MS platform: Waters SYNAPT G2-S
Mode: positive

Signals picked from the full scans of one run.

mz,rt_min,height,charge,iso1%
375.211,8.41,2.4e2,-,-
293.209,8.47,8.0e2,-,-
218.109,8.47,3.8e2,-,-
313.162,8.47,3.7e2,-,-
305.209,8.47,2.5e2,-,-
107.968,8.47,2.2e2,-,-
263.198,8.53,1.4e3,-,-
105.033,8.53,7.4e2,-,-
429.241,8.53,2.5e2,-,-
357.260,8.61,8.1e2,-,-
277.177,8.61,8.1e2,-,-
383.181,8.61,3.8e2,-,-
136.062,8.61,2.3e2,-,-
149.023,8.67,1.9e3,-,-
561.359,8.67,1.2e3,-,-
220.112,8.67,6.7e2,-,-
285.129,8.67,2.1e2,-,-
317.116,8.75,9.1e2,-,-
295.165,8.75,3.5e2,-,-
277.213,8.81,1.5e3,-,-
319.223,8.81,6.3e2,-,-
237.110,8.81,3.1e2,-,-
295.187,8.89,8.6e2,-,-
475.303,8.89,6.1e2,-,-
300.883,8.89,3.6e2,-,-
329.231,8.89,2.7e2,-,-
815.510,8.95,1.8e3,-,-
550.431,8.95,1.6e3,1,27
321.239,8.95,1.0e3,-,-
242.848,8.95,7.5e2,-,-
226.158,8.95,4.8e2,-,-
310.835,8.95,3.8e2,-,-
284.813,8.95,3.8e2,-,-
592.813,8.95,3.7e2,-,-
707.488,9.00,7.6e2,-,-
327.227,9.00,5.0e2,-,-
809.661,9.00,4.9e2,-,-
702.860,9.00,3.9e2,-,-
305.157,9.00,3.6e2,-,-
156.042,9.00,2.9e2,-,-
390.297,9.00,2.8e2,-,-
119.088,9.00,2.7e2,-,-
363.250,9.08,1.8e3,-,-
619.438,9.08,1.2e3,-,-
346.788,9.08,6.9e2,-,-
350.268,9.08,5.1e2,-,-
498.900,9.08,5.0e2,-,-
294.938,9.08,2.7e2,-,-
760.580,9.14,9.5e2,-,-
399.214,9.14,8.8e2,-,-
185.115,9.14,7.9e2,-,-
663.462,9.14,6.8e2,-,-
725.550,9.14,5.5e2,-,-
566.886,9.14,5.1e2,-,-
580.421,9.14,4.8e2,-,-
456.836,9.14,4.8e2,-,-
251.125,9.14,4.6e2,-,-
221.115,9.14,4.1e2,-,-
439.378,9.14,4.0e2,-,-
224.030,9.14,3.1e2,-,-
660.799,9.14,3.1e2,-,-
295.152,9.14,2.5e2,-,-
687.545,9.22,1.8e3,1,53
261.109,9.22,1.7e3,-,-
677.479,9.22,1.5e3,-,-
305.244,9.22,1.5e3,-,-
388.850,9.22,6.8e2,-,-
352.897,9.22,6.7e2,-,-
524.825,9.22,4.9e2,-,-
575.500,9.22,4.2e2,-,-
634.870,9.22,3.6e2,-,-
324.807,9.22,3.4e2,-,-
703.574,9.28,1.6e3,1,55
362.925,9.28,1.4e3,-,-
487.356,9.28,1.2e3,-,-
320.863,9.28,1.0e3,-,-
233.078,9.28,7.9e2,-,-
622.468,9.28,5.9e2,-,-
290.074,9.28,5.7e2,-,-
157.084,9.28,5.6e2,-,-
391.281,9.28,4.8e2,-,-
839.707,9.28,4.7e2,-,-
275.162,9.28,3.9e2,-,-
354.895,9.28,3.8e2,-,-
263.197,9.28,3.6e2,-,-
446.887,9.28,2.9e2,-,-
283.262,9.28,2.6e2,-,-
252.876,9.36,1.4e3,-,-
430.912,9.36,1.1e3,-,-
788.616,9.36,9.3e2,-,-
333.276,9.36,7.6e2,-,-
307.224,9.36,7.6e2,-,-
407.276,9.36,7.1e2,-,-
185.889,9.36,7.0e2,-,-
239.089,9.36,7.0e2,-,-
799.666,9.36,6.9e2,-,-
350.254,9.36,6.8e2,-,-
664.514,9.36,5.2e2,-,-
420.884,9.36,5.1e2,-,-
128.954,9.36,5.0e2,-,-
409.290,9.36,4.5e2,-,-
741.670,9.36,4.3e2,-,-
280.096,9.36,4.2e2,-,-
258.279,9.36,3.9e2,-,-
263.161,9.36,3.7e2,-,-
279.157,9.36,3.6e2,-,-
329.157,9.36,2.5e2,-,-
823.659,9.36,2.4e2,-,-
159.101,9.36,2.2e2,-,-
114.066,9.42,7.6e2,-,-
452.302,9.42,6.5e2,-,-
836.678,9.42,5.6e2,-,-
351.250,9.42,5.3e2,-,-
138.055,9.42,4.1e2,-,-
747.627,9.42,3.8e2,-,-
199.094,9.42,3.6e2,-,-
338.110,9.42,3.1e2,-,-
309.168,9.42,3.1e2,-,-
166.084,9.48,1.1e3,-,-
764.676,9.48,9.8e2,-,-
457.349,9.48,9.7e2,-,-
319.261,9.48,6.6e2,-,-
327.230,9.48,5.6e2,-,-
343.171,9.48,5.5e2,-,-
659.592,9.48,5.1e2,-,-
757.628,9.48,4.3e2,-,-
839.635,9.48,3.8e2,-,-
690.587,9.48,3.7e2,-,-
813.649,9.48,3.5e2,-,-
171.120,9.48,3.5e2,-,-
349.181,9.48,3.4e2,-,-
443.335,9.56,1.7e3,-,-
256.263,9.56,1.3e3,-,-
135.003,9.56,9.4e2,-,-
241.178,9.56,7.3e2,-,-
200.863,9.56,6.7e2,-,-
329.227,9.56,6.3e2,-,-
242.925,9.56,5.9e2,-,-
136.022,9.56,5.6e2,-,-
259.115,9.56,5.1e2,-,-
689.583,9.56,4.6e2,-,-
795.641,9.56,4.5e2,-,-
221.162,9.56,4.1e2,-,-
304.298,9.56,4.1e2,-,-
761.584,9.56,3.7e2,-,-
313.161,9.56,3.6e2,-,-
257.099,9.56,3.1e2,-,-
815.642,9.56,2.9e2,-,-
133.077,9.56,2.7e2,-,-
158.964,9.61,1.8e3,-,-
376.317,9.61,1.6e3,-,-
218.108,9.61,7.6e2,-,-
335.256,9.61,6.9e2,-,-
787.634,9.61,6.2e2,-,-
273.095,9.61,5.7e2,-,-
383.277,9.61,4.8e2,-,-
308.207,9.61,4.7e2,-,-
207.098,9.61,4.3e2,-,-
329.196,9.61,4.3e2,-,-
151.097,9.61,3.9e2,-,-
455.276,9.61,3.4e2,-,-
842.703,9.61,2.8e2,-,-
282.221,9.69,1.8e3,-,-
250.178,9.69,1.2e3,-,-
801.643,9.69,6.5e2,-,-
357.202,9.69,5.9e2,-,-
285.130,9.69,5.6e2,-,-
274.170,9.69,5.5e2,-,-
427.303,9.69,5.0e2,-,-
226.159,9.69,4.9e2,-,-
235.131,9.69,4.8e2,-,-
302.078,9.69,4.7e2,-,-
762.599,9.69,4.5e2,-,-
731.614,9.69,3.5e2,-,-
106.951,9.69,3.0e2,-,-
156.080,9.69,2.5e2,-,-
261.145,9.75,6.6e2,-,-
317.135,9.75,6.3e2,-,-
255.120,9.75,5.7e2,-,-
249.145,9.75,5.6e2,-,-
353.265,9.75,4.6e2,-,-
284.330,9.75,3.6e2,-,-
136.062,9.75,3.5e2,-,-
295.188,9.75,3.3e2,-,-
289.177,9.75,2.8e2,-,-
785.644,9.75,2.2e2,-,-
764.673,9.83,1.8e3,-,-
717.599,9.83,1.5e3,-,-
257.136,9.83,1.4e3,-,-
773.649,9.83,1.2e3,1,26
787.610,9.83,1.1e3,-,-
349.269,9.83,8.1e2,-,-
759.646,9.83,8.0e2,1,49
465.392,9.83,7.0e2,-,-
684.625,9.83,6.0e2,-,-
193.132,9.83,5.2e2,-,-
339.251,9.83,4.6e2,-,-
120.081,9.83,2.6e2,-,-
576.502,9.83,2.4e2,-,-
174.103,9.83,2.2e2,-,-
201.073,9.89,9.6e2,-,-
813.629,9.89,8.8e2,1,42
366.142,9.89,5.0e2,-,-
187.094,9.89,4.7e2,-,-
273.131,9.89,3.4e2,-,-
829.685,9.94,1.1e3,-,-
760.591,9.94,8.6e2,-,-
761.599,9.94,8.3e2,-,-
245.136,9.94,4.8e2,-,-
151.123,9.94,4.4e2,-,-
843.688,9.94,3.8e2,-,-
147.092,9.94,3.6e2,-,-
803.661,9.94,3.6e2,-,-
167.093,9.94,3.5e2,-,-
289.126,9.94,3.1e2,-,-
307.152,9.94,2.8e2,-,-
785.603,10.02,1.1e3,1,57
213.146,10.02,9.1e2,-,-
835.675,10.02,7.6e2,-,-
789.616,10.02,5.5e2,-,-
249.183,10.02,5.5e2,-,-
373.219,10.02,3.9e2,-,-
375.213,10.02,3.5e2,-,-
359.203,10.02,2.9e2,-,-
191.129,10.02,2.8e2,-,-
778.692,10.02,2.4e2,-,-
179.064,10.08,1.8e3,1,15
363.250,10.08,9.8e2,-,-
741.677,10.08,6.9e2,-,-
829.672,10.08,4.4e2,-,-
179.119,10.08,3.6e2,-,-
813.691,10.08,3.4e2,-,-
152.082,10.08,3.3e2,-,-
812.612,10.08,2.2e2,-,-
385.234,10.16,1.7e3,-,-
685.629,10.16,3.7e2,-,-
291.156,10.16,3.7e2,-,-
784.649,10.16,3.5e2,-,-
604.538,10.16,3.0e2,-,-
207.112,10.16,2.9e2,-,-
712.631,10.16,2.9e2,-,-
797.619,10.16,2.6e2,-,-
200.183,10.16,2.4e2,-,-
427.339,10.21,1.2e3,-,-
136.112,10.21,9.4e2,-,-
215.089,10.21,6.7e2,-,-
187.095,10.21,5.6e2,-,-
104.071,10.21,4.7e2,-,-
155.155,10.21,3.3e2,-,-
135.092,10.21,2.7e2,-,-
823.718,10.21,2.3e2,-,-
271.165,10.21,2.0e2,-,-
315.177,10.29,1.2e3,-,-
261.130,10.29,1.2e3,-,-
816.677,10.29,5.7e2,-,-
785.612,10.29,5.4e2,-,-
201.110,10.29,5.0e2,-,-
785.659,10.29,4.7e2,-,-
591.385,10.29,4.3e2,-,-
768.700,10.29,3.9e2,-,-
150.092,10.29,3.6e2,-,-
378.899,10.29,3.3e2,-,-
107.967,10.29,3.3e2,-,-
759.587,10.35,1.8e3,-,-
788.621,10.35,8.8e2,-,-
617.509,10.35,5.9e2,-,-
575.502,10.35,5.7e2,-,-
674.612,10.35,4.9e2,-,-
762.588,10.35,3.4e2,-,-
165.103,10.35,2.9e2,-,-
323.183,10.35,2.8e2,-,-
831.656,10.35,2.6e2,-,-
631.559,10.35,2.3e2,-,-
219.111,10.35,2.1e2,-,-
524.359,10.41,1.5e3,-,-
765.676,10.41,1.1e3,-,-
786.605,10.41,6.0e2,-,-
761.610,10.41,4.9e2,-,-
817.633,10.41,4.5e2,-,-
178.122,10.41,3.0e2,-,-
139.123,10.41,2.9e2,-,-
521.455,10.41,2.9e2,-,-
699.627,10.41,2.5e2,-,-
837.687,10.41,2.4e2,-,-
174.128,10.49,1.4e3,-,-
125.091,10.49,9.3e2,-,-
830.691,10.49,4.8e2,-,-
573.486,10.49,3.8e2,-,-
788.642,10.49,3.6e2,-,-
265.140,10.49,3.2e2,-,-
823.640,10.49,3.0e2,-,-
399.307,10.49,2.8e2,-,-
797.707,10.49,2.5e2,-,-
241.106,10.49,2.4e2,-,-
840.708,10.49,2.4e2,-,-
214.254,10.49,2.4e2,-,-
152.106,10.49,2.3e2,-,-
149.023,10.54,1.1e3,-,-
802.656,10.54,8.0e2,-,-
125.071,10.54,5.7e2,-,-
279.156,10.54,4.7e2,-,-
343.172,10.54,3.7e2,-,-
178.134,10.54,3.7e2,-,-
787.652,10.54,3.4e2,-,-
192.112,10.54,3.3e2,-,-
164.082,10.54,1.7e2,-,-
287.146,10.62,4.5e2,-,-
773.616,10.62,2.9e2,-,-
675.515,10.62,2.6e2,-,-
126.067,10.62,2.2e2,-,-
717.599,10.68,1.2e3,-,-
810.671,10.68,4.4e2,-,-
745.589,10.68,4.2e2,-,-
839.628,10.68,3.3e2,-,-
295.151,10.68,3.3e2,-,-
361.147,10.68,3.3e2,-,-
818.638,10.68,3.2e2,-,-
661.498,10.68,3.0e2,-,-
789.628,10.68,2.8e2,-,-
813.700,10.68,2.5e2,-,-
811.718,10.68,2.4e2,-,-
343.131,10.76,9.4e2,-,-
771.604,10.76,5.6e2,-,-
773.665,10.76,4.0e2,-,-
229.104,10.76,3.8e2,-,-
180.101,10.76,3.5e2,-,-
349.183,10.76,3.5e2,-,-
149.108,10.76,3.3e2,-,-
316.183,10.76,2.9e2,-,-
299.109,10.76,2.5e2,-,-
814.648,10.76,2.1e2,-,-
828.674,10.81,5.8e2,-,-
578.519,10.81,5.2e2,-,-
231.125,10.81,4.5e2,-,-
126.077,10.81,4.1e2,-,-
329.157,10.81,3.4e2,-,-
831.716,10.81,3.4e2,-,-
229.107,10.81,3.1e2,-,-
171.063,10.81,2.7e2,-,-
227.124,10.81,2.4e2,-,-
228.268,10.81,2.2e2,-,-
341.193,10.81,2.1e2,-,-
351.253,10.81,1.9e2,-,-
311.126,10.87,1.8e3,-,-
762.601,10.87,3.3e2,-,-
137.072,10.87,2.1e2,-,-
162.127,10.87,1.9e2,-,-
579.922,10.95,6.4e2,-,-
582.403,10.95,5.6e2,-,-
785.613,10.95,5.0e2,-,-
190.097,10.95,3.8e2,-,-
194.129,10.95,3.4e2,-,-
822.714,10.95,3.2e2,-,-
684.633,11.01,4.5e2,-,-
839.646,11.01,4.3e2,-,-
163.123,11.01,3.7e2,-,-
754.692,11.01,2.9e2,-,-
152.062,11.01,2.5e2,-,-
849.682,11.01,2.4e2,-,-
263.160,11.01,2.3e2,-,-
841.675,11.08,8.3e2,-,-
761.590,11.08,5.5e2,-,-
551.498,11.08,4.4e2,-,-
780.705,11.08,2.8e2,-,-
165.048,11.08,2.1e2,-,-
165.103,11.14,3.8e2,-,-
265.141,11.14,2.8e2,-,-
159.092,11.14,2.6e2,-,-
207.125,11.14,2.5e2,-,-
820.732,11.14,2.0e2,-,-
611.421,11.22,6.9e2,-,-
830.703,11.22,3.9e2,-,-
261.146,11.22,3.7e2,-,-
589.482,11.22,3.6e2,-,-
604.540,11.22,2.5e2,-,-
299.184,11.22,2.3e2,-,-
305.156,11.28,5.2e2,-,-
838.747,11.28,3.5e2,-,-
178.123,11.28,2.7e2,-,-
301.162,11.33,8.4e2,-,-
327.251,11.33,6.7e2,-,-
152.118,11.33,6.5e2,-,-
108.081,11.33,5.5e2,-,-
185.115,11.33,5.5e2,-,-
842.715,11.33,4.7e2,-,-
772.609,11.33,3.7e2,-,-
673.617,11.33,2.9e2,-,-
847.729,11.33,2.3e2,-,-
823.708,11.33,2.2e2,-,-
167.080,11.41,3.7e2,-,-
761.607,11.47,5.9e2,-,-
174.103,11.47,3.9e2,-,-
831.650,11.47,3.5e2,-,-
817.634,11.47,3.4e2,-,-
204.113,11.47,3.1e2,-,-
120.081,11.47,2.8e2,-,-
237.168,11.47,2.5e2,-,-
283.223,11.47,2.5e2,-,-
270.280,11.47,2.3e2,-,-
661.466,11.55,1.0e3,-,-
